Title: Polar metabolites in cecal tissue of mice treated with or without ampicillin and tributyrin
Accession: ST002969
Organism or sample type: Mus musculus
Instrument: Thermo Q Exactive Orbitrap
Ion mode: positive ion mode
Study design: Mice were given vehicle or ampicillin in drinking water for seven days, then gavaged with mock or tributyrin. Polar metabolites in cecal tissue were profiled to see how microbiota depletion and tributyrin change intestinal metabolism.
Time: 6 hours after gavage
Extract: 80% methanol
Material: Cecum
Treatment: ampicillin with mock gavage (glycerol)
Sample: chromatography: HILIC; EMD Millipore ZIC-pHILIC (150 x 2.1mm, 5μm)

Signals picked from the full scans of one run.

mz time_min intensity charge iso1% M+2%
247.140 16.27 6.4e4 - - -
274.212 16.27 5.4e4 - - -
87.063 16.27 4.7e4 - - -
598.046 16.28 7.2e4 1 16 10
705.118 16.28 5.9e4 1 22 -
586.082 16.28 5.6e4 - - -
74.060 16.31 2.3e5 - - -
150.034 16.31 1.1e5 - - -
143.030 16.31 8.7e4 - - -
375.043 16.31 5.5e4 - - -
360.150 16.31 4.5e4 - - -
472.166 16.31 2.5e5 1 18 4
582.072 16.31 1.2e5 1 19 -
701.109 16.31 1.2e5 1 18 6
697.101 16.31 1.2e5 1 24 6
749.108 16.31 5.4e4 1 21 -
490.074 16.34 4.0e5 1 14 3
601.195 16.34 1.0e5 1 26 7
617.169 16.34 7.0e4 1 23 10
494.081 16.34 6.7e4 1 11 -
365.105 16.37 1.6e5 - - -
216.147 16.37 1.6e5 2 23 -
353.114 16.37 1.3e5 - - -
245.042 16.37 9.7e4 - - -
338.175 16.37 8.1e4 - - -
72.044 16.37 4.5e4 - - -
469.106 16.38 1.0e5 1 19 7
631.093 16.38 6.9e4 1 17 -
187.126 16.40 4.7e5 2 16 -
283.045 16.40 3.0e5 - - -
381.079 16.40 9.1e4 - - -
371.036 16.40 6.6e4 - - -
220.004 16.40 5.9e4 - - -
291.130 16.40 4.6e4 - - -
705.185 16.41 4.4e5 1 26 13
484.277 16.41 2.0e5 1 26 6
569.056 16.41 6.6e4 1 15 -
512.057 16.41 5.3e4 1 15 -
164.008 16.44 4.5e5 - - -
337.172 16.44 4.1e5 - - -
